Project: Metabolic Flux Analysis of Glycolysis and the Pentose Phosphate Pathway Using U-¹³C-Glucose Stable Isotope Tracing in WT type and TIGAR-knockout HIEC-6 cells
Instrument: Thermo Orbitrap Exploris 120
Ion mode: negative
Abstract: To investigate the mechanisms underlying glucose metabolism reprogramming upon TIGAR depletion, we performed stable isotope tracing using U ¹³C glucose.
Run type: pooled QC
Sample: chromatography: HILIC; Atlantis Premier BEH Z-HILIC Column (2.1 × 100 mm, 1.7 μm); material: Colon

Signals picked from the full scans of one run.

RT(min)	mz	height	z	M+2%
0.44	267.1963	1.6e5	-	-
0.44	272.1192	1.3e5	-	-
0.45	369.0562	6.6e5	1	-
0.45	267.1582	2.0e5	-	-
0.45	161.9355	1.7e5	-	-
0.45	263.1652	1.5e5	-	-
0.45	277.1445	9.5e5	1	-
0.45	761.5809	8.1e5	1	16
0.45	759.5656	6.5e5	1	-
0.45	630.3411	6.5e5	1	-
0.45	241.1808	3.1e5	-	-
0.45	654.3407	2.0e5	-	-
0.45	656.3563	1.2e5	-	-
0.46	608.3570	2.8e5	1	-
0.46	313.2385	2.7e5	-	-
0.46	163.8403	2.0e5	-	-
0.46	257.2121	1.4e5	-	-
0.47	251.1653	9.7e5	1	-
0.47	241.0730	6.2e5	-	-
0.47	227.1653	4.1e5	-	-
0.47	182.0094	1.6e5	-	-
0.47	253.1233	1.5e5	-	-
0.47	371.0592	1.4e5	-	-
0.47	243.8993	1.3e5	-	-
0.48	162.9824	8.3e5	-	-
0.48	733.5501	3.7e5	-	-
0.48	236.0964	2.1e5	-	-
0.48	165.8373	1.8e5	-	-
0.48	194.9058	8.2e5	-	-
0.48	221.1547	7.9e5	1	-
0.48	211.0563	5.5e5	-	-
0.48	556.3033	3.2e5	-	-
0.48	472.2188	2.7e5	-	-
0.48	295.1348	2.0e5	-	-
0.48	547.2617	1.8e5	-	-
0.48	393.1009	1.7e5	-	-
0.48	316.8901	1.4e5	-	-
0.48	195.9058	1.3e5	-	-
0.48	220.1470	1.2e5	-	-
0.49	225.0076	4.3e5	-	-
0.49	205.1234	2.0e5	-	-
0.49	129.0557	1.7e5	-	-
0.49	582.3433	1.6e5	-	-
0.50	239.1266	5.3e5	-	-
0.50	98.9490	3.4e5	-	-
0.50	99.0088	2.7e5	-	-
0.50	315.2540	2.6e5	-	-
0.50	507.2924	1.8e5	-	-
0.50	283.1914	1.8e5	-	-
0.50	243.1965	1.7e5	-	-
0.50	239.1653	1.6e5	-	-
0.51	414.2133	1.0e6	1	-
0.51	96.0203	2.3e5	-	-
0.51	135.0424	2.2e5	-	-
0.51	909.5482	1.8e5	-	-
0.51	810.5289	1.2e5	-	-
0.51	93.0206	9.0e5	-	-
0.51	213.1496	8.1e5	1	-
0.51	628.1983	4.4e5	-	-
0.51	145.0268	3.2e5	-	-
0.51	160.0376	2.4e5	-	-
0.51	118.0159	2.0e5	-	-
0.51	172.0404	1.9e5	-	-
0.51	144.0315	1.7e5	-	-
0.51	610.2758	1.5e5	1	-
0.51	653.2005	1.2e5	-	-
0.52	269.1394	7.3e5	1	-
0.52	640.2931	2.4e5	1	-
0.52	664.3805	2.1e5	-	-
0.52	584.3583	1.8e5	-	-
0.52	836.5417	1.8e5	-	-
0.52	257.1758	1.8e5	-	-
0.52	72.9931	1.4e5	-	-
0.52	229.1810	1.4e5	-	-
0.52	265.0748	1.2e5	-	-
0.53	883.5337	1.0e6	1	-
0.53	506.2888	7.2e5	-	-
0.53	181.1234	5.4e5	1	-
0.53	834.5280	3.6e5	1	-
0.53	191.1077	3.5e5	-	-
0.53	203.0019	3.2e5	-	-
0.53	558.3351	3.0e5	-	-
0.53	585.3532	2.6e5	1	-
0.53	608.3931	2.4e5	1	-
0.53	482.2952	2.2e5	-	-
0.53	596.3933	1.6e5	-	-
0.53	225.1119	1.5e5	-	-
0.53	147.0815	1.5e5	-	-
0.53	606.3763	1.4e5	-	-
0.53	881.5178	1.2e5	-	-
0.54	626.3463	9.1e5	1	-
0.54	628.3614	8.3e5	1	11
0.54	225.1496	4.7e5	-	-
0.54	565.3625	4.3e5	-	-
0.54	270.2075	4.3e5	-	-
0.54	201.1495	3.8e5	-	-
0.54	289.1658	2.8e5	-	-
0.54	557.2867	2.7e5	-	-
0.54	285.2071	2.4e5	-	-
0.54	652.1982	2.4e5	-	-
0.54	273.1348	2.3e5	-	-
0.54	629.2008	2.0e5	-	-
0.54	638.2761	1.9e5	1	-
0.54	259.1113	1.6e5	-	-
0.54	857.5178	1.6e5	1	-
0.54	833.5180	1.5e5	-	-
0.54	583.3355	1.4e5	-	-
0.54	662.3649	1.4e5	-	-
0.54	908.5366	1.2e5	-	-
0.54	504.2692	1.2e5	-	-
0.54	568.3621	1.0e6	1	-
0.54	508.3410	8.1e5	1	-
0.54	506.3248	7.2e5	1	-
0.54	201.1132	6.8e5	-	-
0.54	604.3617	6.4e5	1	-
0.54	509.2883	5.7e5	1	-
0.54	578.3462	5.7e5	1	-
0.54	480.2738	5.7e5	1	-
0.54	557.3212	4.5e5	-	-
0.54	563.3465	3.5e5	-	-
0.54	125.0972	3.2e5	-	-
0.54	243.1601	3.0e5	-	-
0.54	215.1652	2.8e5	-	-
0.54	612.2607	2.8e5	1	-
0.54	636.3493	2.5e5	1	-
0.54	556.3211	2.3e5	-	-
0.54	531.2726	1.9e5	-	-
0.54	538.3535	1.8e5	-	-
0.54	387.2540	1.4e5	-	-
0.54	353.0695	1.3e5	-	-
0.54	449.3271	1.2e5	-	-
0.54	494.3254	1.2e5	-	-
0.55	401.0875	1.1e6	-	-
0.55	211.1339	8.9e5	1	-
0.55	464.3147	8.2e5	1	-
0.55	462.2991	7.9e5	1	-
0.55	155.1077	7.3e5	-	-
0.55	537.3311	6.4e5	1	-
0.55	540.3307	5.4e5	1	-
0.55	514.3246	5.1e5	1	-
0.55	197.1182	4.3e5	-	-
0.55	566.3443	3.8e5	1	-
0.55	287.2226	3.3e5	-	-
0.55	141.0921	3.1e5	-	-
0.55	255.1601	3.0e5	-	-
0.55	256.1917	3.0e5	-	-
0.55	530.3028	2.7e5	1	37
0.55	540.3676	2.6e5	-	-
0.55	167.1077	2.6e5	-	-
0.55	327.2179	2.3e5	-	-
0.55	227.1289	2.1e5	-	-
0.55	237.1496	2.0e5	-	-
0.55	578.2194	1.9e5	-	-
0.55	267.1601	1.9e5	-	-
0.55	295.1547	1.7e5	-	-
0.55	213.1133	1.6e5	-	-
0.55	365.1974	1.5e5	-	-
0.55	624.2032	1.5e5	-	-
0.55	335.1476	1.5e5	-	-
0.55	550.3143	1.5e5	-	-
0.55	269.1758	1.5e5	-	-
0.55	437.2674	1.4e5	-	-
0.55	169.0870	1.4e5	-	-
0.55	931.5189	1.4e5	-	-
0.55	450.2988	1.3e5	-	-
0.55	283.1551	1.3e5	-	-
0.55	215.1288	1.3e5	-	-
0.55	481.2568	1.3e5	-	-
0.55	933.5332	1.2e5	-	-
0.55	566.3833	1.2e5	-	-
0.55	349.2019	1.2e5	-	-
0.56	498.2626	9.9e5	1	-
0.56	452.2783	9.6e5	1	-
0.56	172.9913	9.2e5	-	-
0.56	173.1182	7.2e5	-	-
0.56	134.0472	6.0e5	-	-
0.56	526.3155	5.2e5	1	48
0.56	84.9906	4.7e5	-	-
0.56	129.0921	4.4e5	-	-
0.56	229.1445	4.1e5	-	-
0.56	94.0298	3.8e5	-	-
0.56	450.2628	3.6e5	-	-
0.56	409.2364	3.1e5	-	-
0.56	600.2037	2.8e5	-	-
0.56	270.1170	2.8e5	-	-
0.56	435.2521	2.8e5	-	-
0.56	391.2857	2.7e5	-	-
0.56	181.0506	2.4e5	-	-
0.56	165.0557	2.4e5	-	-
0.56	296.0822	2.3e5	-	-
0.56	664.4188	2.2e5	-	-
0.56	466.2939	2.0e5	-	-
0.56	183.1026	2.0e5	-	-
0.56	444.2237	2.0e5	-	-
0.56	281.1393	1.6e5	-	-
0.56	331.2493	1.3e5	-	-
0.56	301.2021	1.3e5	-	-
0.56	285.1260	8.6e5	1	-
0.56	163.0764	1.7e5	-	-
0.56	690.4344	1.6e5	-	-
0.56	777.4486	1.4e5	-	-
0.56	83.0250	1.3e5	-	-
0.56	94.9806	1.2e5	-	-
0.57	433.0167	7.5e5	1	-
0.57	289.1016	6.5e5	-	-
0.57	389.0269	4.7e5	-	-
0.57	74.0070	4.0e5	-	-
0.57	333.0914	3.3e5	-	-
0.57	380.2206	3.3e5	-	-
0.57	166.0145	1.9e5	-	-
0.57	171.0597	1.4e5	-	-
0.57	342.1016	1.3e5	-	-
0.58	418.0690	1.8e5	-	-
0.59	188.0386	2.3e5	-	-
0.60	188.9863	2.7e5	-	-
0.63	95.0251	1.5e5	-	-
0.64	171.0485	1.3e5	-	-
0.64	443.1710	1.3e5	-	-
0.65	236.9528	2.1e5	-	-
0.67	238.9127	3.6e5	-	-
0.67	192.9113	1.3e5	-	-
0.68	118.9269	2.1e5	-	-
0.69	172.9913	1.7e5	-	-
0.70	241.0829	1.7e5	-	-
0.71	154.9473	3.8e5	-	-
0.74	304.9790	4.2e5	1	-
0.74	207.0121	2.6e5	1	-
0.74	162.9028	2.1e5	-	-
0.74	347.2438	1.3e5	-	-
0.74	164.8998	1.2e5	-	-
0.75	120.0315	3.8e5	-	-
0.75	116.9306	1.2e5	-	-
0.77	118.9269	2.0e5	-	-
0.78	274.0391	2.8e5	1	-
0.78	137.0244	1.5e5	-	-
0.78	101.0608	5.4e5	-	-
0.78	183.1026	1.7e5	-	-
0.78	448.3067	1.4e5	-	-
0.78	133.0659	1.4e5	-	-
0.79	115.0764	4.0e5	1	-
0.81	171.1026	4.9e5	-	-
0.83	111.0200	2.0e5	-	-
0.84	371.0593	4.8e5	1	-
0.84	182.0458	1.9e5	-	-
0.85	159.1026	1.8e5	-	-
0.87	233.8973	1.0e6	-	-
0.87	234.8549	8.9e5	-	-
0.87	186.8466	6.0e5	-	-
0.87	211.8497	5.7e5	-	-
0.87	188.8436	4.3e5	-	-
0.87	157.9009	4.2e5	-	-
0.87	213.8655	4.2e5	-	-
0.87	167.8726	2.8e5	-	-
0.87	165.0781	2.7e5	-	-
0.87	303.9391	2.5e5	-	-
0.87	236.8718	2.0e5	-	-
0.87	215.8626	1.6e5	-	-
0.87	137.0833	1.4e5	-	-
0.87	178.8804	1.3e5	-	-
0.87	146.9084	1.3e5	-	-
0.88	243.8993	4.2e5	-	-
0.88	145.0268	2.2e5	-	-
0.88	112.0516	1.9e5	-	-
0.88	161.0217	1.8e5	-	-
0.88	160.0377	1.7e5	-	-
0.88	245.8947	1.6e5	-	-
0.88	80.0016	1.3e5	-	-
0.88	146.0346	1.3e5	-	-
0.88	119.0237	1.2e5	-	-
0.91	120.0315	3.6e5	-	-
0.91	149.0608	2.8e5	-	-
0.93	80.9651	1.2e5	-	-
0.95	120.0315	3.6e5	-	-
0.96	114.9340	3.4e5	-	-
0.96	118.9269	2.1e5	-	-
0.96	267.9918	4.8e5	1	-
0.96	122.0611	3.7e5	1	-
0.96	138.0560	3.2e5	-	-
0.96	249.9812	2.7e5	1	-
0.96	119.9470	1.8e5	-	-
0.98	146.9659	4.4e5	-	-
0.99	114.9340	3.5e5	-	-
1.00	216.8803	1.4e5	-	-
1.01	73.0295	3.1e5	-	-
1.01	158.0822	1.9e5	-	-
1.01	301.1207	1.2e5	-	-
1.03	118.9268	1.9e5	-	-
1.03	163.8403	6.5e5	-	-
1.03	146.8634	4.1e5	-	-
1.03	192.8563	3.1e5	-	-
1.03	167.8342	2.1e5	-	-
1.03	196.9943	1.4e5	-	-
1.04	144.8663	5.6e5	-	-
1.04	190.8592	5.0e5	-	-
1.04	457.0339	1.4e5	1	-
1.05	157.0870	3.5e5	-	-
1.06	375.0307	7.4e5	-	-
1.06	165.8373	6.4e5	-	-
1.06	391.0047	3.3e5	1	-
1.06	85.0043	2.6e5	-	-
1.07	217.8539	2.4e5	-	-
1.07	112.0516	2.3e5	-	-
1.07	411.0076	2.0e5	-	-
1.07	93.0206	8.2e5	-	-
1.07	203.0868	7.6e5	-	-
1.07	84.9906	4.0e5	-	-
1.07	145.0268	2.8e5	-	-
1.07	160.0376	2.7e5	-	-
1.07	161.0216	2.5e5	-	-
1.07	80.0016	1.8e5	-	-
1.07	144.0316	1.7e5	-	-
1.07	121.0156	1.7e5	-	-
1.07	96.0203	1.6e5	-	-
1.07	133.0268	1.6e5	-	-
1.07	118.0159	1.4e5	-	-
1.07	250.9760	1.2e5	-	-
1.08	195.9058	3.6e5	1	-
1.08	316.8901	3.1e5	-	-
1.08	765.1581	1.7e5	1	24
1.08	280.9971	1.5e5	-	-
1.08	745.0614	1.4e5	1	-
1.08	277.9575	1.3e5	-	-
1.08	162.0771	1.2e5	-	-
1.08	214.8593	1.2e5	-	-
1.09	216.8537	1.1e6	-	-
1.09	452.9742	6.2e5	1	7
1.09	205.0482	4.2e5	-	-
1.09	264.9809	3.1e5	1	-
1.09	492.9667	2.7e5	1	-
1.09	322.9839	2.7e5	-	-
1.09	114.9492	2.4e5	-	-
1.09	299.0070	2.2e5	-	-
1.09	145.0870	2.0e5	-	-
1.09	411.1040	2.0e5	1	-
1.09	118.9268	1.8e5	-	-
1.09	376.0340	1.7e5	-	-
1.09	524.2997	1.5e5	-	-
1.09	196.9034	1.4e5	-	-
1.09	453.9996	1.4e5	-	-
1.09	180.8420	1.3e5	-	-
1.10	389.1217	7.8e5	1	-
1.10	268.0438	7.1e5	-	-
1.10	729.0871	5.1e5	1	22
1.10	438.0264	4.6e5	1	-
1.10	559.1047	3.6e5	1	-
1.10	201.0711	2.7e5	-	-
1.10	405.0961	2.0e5	-	-
1.10	241.0249	1.9e5	-	-
1.10	508.9403	1.8e5	1	-
1.10	176.8953	1.7e5	-	-
1.10	581.0865	1.5e5	-	-
1.10	424.0577	1.4e5	-	-
1.10	426.9634	1.4e5	1	-
1.10	263.0067	1.2e5	-	-
1.10	300.0047	3.6e5	-	-
1.10	275.9603	2.9e5	-	-
1.10	287.0513	2.8e5	-	-
1.10	265.0688	1.4e5	-	-
1.11	303.0252	1.6e5	-	-
1.11	178.8440	1.3e5	-	-
1.11	382.0091	1.2e5	-	-
1.13	73.0295	3.6e5	-	-
1.15	146.8634	3.3e5	-	-
1.15	115.0401	2.3e5	-	-
1.17	120.0315	3.6e5	-	-
1.18	134.0472	3.5e5	1	-
1.18	99.9257	1.6e5	-	-
1.18	242.0129	1.5e5	-	-
1.19	120.0315	3.1e5	1	-
1.21	116.9312	1.2e5	-	-
1.21	522.2837	3.0e5	-	-
1.21	112.0516	1.8e5	-	-
1.21	266.0894	1.3e5	-	-
1.22	118.9269	1.7e5	-	-
1.23	288.8988	1.4e5	-	-
1.24	84.9511	3.5e5	-	-
1.24	621.3042	2.2e5	1	14
1.25	82.9541	1.0e6	-	-
1.25	135.0121	1.3e5	-	-
1.25	167.9319	1.3e5	-	-
1.27	289.8967	1.5e5	-	-
1.28	141.0169	7.2e5	-	-
1.30	236.0928	2.7e5	1	-
1.30	119.9470	2.0e5	-	-
1.31	118.9268	1.5e5	-	-
1.31	256.8884	1.3e5	-	-
1.32	73.0295	3.0e5	-	-
1.33	619.2888	4.6e5	1	-
1.33	243.8993	3.7e5	-	-
1.33	181.0506	2.3e5	1	-
1.34	597.3045	6.1e5	1	-
1.34	245.8948	1.4e5	-	-
1.35	226.8302	4.7e5	-	-
1.35	315.0269	1.2e5	-	-
1.36	202.1084	4.3e5	1	-
1.37	198.0884	8.9e5	1	-
1.37	119.9469	2.2e5	-	-
1.37	135.8948	1.8e5	-	-
1.37	277.0176	1.4e5	-	-
1.37	306.0580	1.4e5	-	-
